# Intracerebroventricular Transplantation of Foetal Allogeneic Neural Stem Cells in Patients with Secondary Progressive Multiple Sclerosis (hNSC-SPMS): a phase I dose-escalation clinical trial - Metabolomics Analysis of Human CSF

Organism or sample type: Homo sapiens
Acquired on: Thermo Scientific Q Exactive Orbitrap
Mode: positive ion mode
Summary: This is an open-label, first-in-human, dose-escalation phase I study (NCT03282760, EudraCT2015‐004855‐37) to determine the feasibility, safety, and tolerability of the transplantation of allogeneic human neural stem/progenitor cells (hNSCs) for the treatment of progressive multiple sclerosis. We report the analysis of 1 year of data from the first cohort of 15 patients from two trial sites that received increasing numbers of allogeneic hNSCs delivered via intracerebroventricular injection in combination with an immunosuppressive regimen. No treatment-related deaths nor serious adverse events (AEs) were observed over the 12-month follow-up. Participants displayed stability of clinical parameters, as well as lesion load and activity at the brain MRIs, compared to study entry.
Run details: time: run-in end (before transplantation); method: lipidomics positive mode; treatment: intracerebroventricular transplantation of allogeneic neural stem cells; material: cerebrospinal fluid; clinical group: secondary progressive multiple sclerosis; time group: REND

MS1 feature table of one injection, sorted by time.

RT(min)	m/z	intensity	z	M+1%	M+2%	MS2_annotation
0.18	256.821	9.9e6	-	-	-
0.18	254.824	7.4e6	-	-	-
0.18	258.818	4.8e6	-	-	-
0.18	430.697	4.6e6	-	-	-
0.18	196.865	4.5e6	-	-	-
0.18	198.862	4.5e6	-	-	-
0.18	432.694	4.2e6	-	-	-
0.18	372.738	4.0e6	-	-	-
0.18	314.779	3.8e6	-	-	-
0.18	132.077	3.2e6	-	-	-
0.18	490.652	3.2e6	-	-	-
0.18	374.735	3.1e6	-	-	-
0.18	488.655	2.7e6	-	-	-
0.18	162.112	2.7e6	-	-	-	C7H16NO3+
0.18	316.776	2.4e6	-	-	-
0.18	312.782	2.3e6	-	-	-
0.18	434.691	2.3e6	-	-	-
0.18	548.611	2.2e6	-	-	-
0.18	492.649	2.1e6	-	-	-
0.18	370.741	2.0e6	-	-	-
0.18	428.700	2.0e6	-	-	-
0.18	782.442	1.7e6	-	-	-
0.18	546.614	1.6e6	-	-	-
0.18	606.569	1.5e6	-	-	-
0.18	550.608	1.5e6	-	-	-
0.18	200.859	1.5e6	-	-	-
0.18	780.445	1.4e6	-	-	-
0.18	608.567	1.4e6	-	-	-
0.18	376.732	1.4e6	-	-	-
0.18	784.439	1.3e6	-	-	-
0.18	138.906	1.3e6	-	-	-
0.18	260.815	1.1e6	-	-	-
0.18	486.658	1.1e6	-	-	-
0.18	604.572	1.0e6	-	-	-
0.18	777.487	9.4e5	-	-	-
0.18	140.903	8.6e5	-	-	-
0.18	204.123	8.4e5	-	-	-
0.18	494.646	8.3e5	-	-	-
0.18	772.532	7.9e5	-	-	-
0.18	779.484	7.9e5	-	-	-
0.18	169.058	7.8e5	-	-	-	C5H10N2O3 [M+Na]+
0.18	786.436	7.7e5	-	-	-
0.18	775.490	7.7e5	-	-	-
0.18	778.448	7.6e5	-	-	-
0.18	552.605	7.4e5	-	-	-
0.18	318.774	7.4e5	-	-	-
0.18	436.688	7.1e5	-	-	-
0.18	229.155	5.6e5	-	-	-
0.18	840.401	5.5e5	-	-	-
0.18	364.916	4.7e5	-	-	-
0.18	306.958	4.6e5	-	-	-
0.18	494.843	4.2e5	-	-	-
0.18	241.155	4.0e5	-	-	-
0.18	781.481	3.9e5	-	-	-
0.18	482.831	3.9e5	-	-	-
0.18	181.008	3.8e5	-	-	-
0.18	366.913	3.8e5	-	-	-
0.18	378.729	3.3e5	-	-	-
0.18	248.999	2.9e5	-	-	-
0.18	424.872	2.8e5	-	-	-
0.18	492.846	2.8e5	-	-	-
0.18	496.840	2.7e5	-	-	-
0.18	308.955	2.7e5	-	-	-
0.18	540.789	2.7e5	-	-	-
0.20	414.728	3.7e5	-	-	-
0.20	262.134	3.6e5	-	-	-
0.22	226.141	9.8e5	-	-	-
0.22	178.899	7.0e5	-	-	-
0.22	236.858	6.0e5	-	-	-
0.22	238.855	6.0e5	-	-	-
0.22	260.902	5.1e5	-	-	-
0.22	402.861	5.1e5	-	-	-
0.22	354.772	5.0e5	-	-	-
0.22	378.816	5.0e5	-	-	-
0.22	304.826	4.6e5	-	-	-
0.22	302.829	4.5e5	-	-	-
0.22	204.941	4.4e5	-	-	-
0.22	180.896	4.3e5	-	-	-
0.22	412.731	3.9e5	-	-	-
0.22	296.813	3.9e5	-	-	-
0.22	376.819	3.8e5	-	-	-
0.22	388.909	3.0e5	-	-	-
0.22	294.816	3.0e5	-	-	-
0.22	356.769	3.0e5	-	-	-
0.22	444.788	2.9e5	-	-	-
0.22	352.775	2.7e5	-	-	-
0.22	502.747	2.7e5	-	-	-
0.24	233.078	6.4e5	-	-	-
0.24	526.791	3.7e5	-	-	-
0.24	273.167	3.4e5	-	-	-
0.24	552.916	2.6e5	-	-	-
0.26	162.112	1.8e6	-	-	-
0.26	177.102	1.8e6	-	-	-	C10H12N2O [M+H]+
0.26	175.119	4.8e5	-	-	-
0.26	388.712	3.1e5	-	-	-
0.26	172.133	2.6e5	-	-	-
0.28	203.053	1.1e7	1	7	1
0.28	220.910	7.7e6	1	2	64
0.28	420.827	2.8e6	-	-	-
0.28	418.830	2.5e6	-	-	-
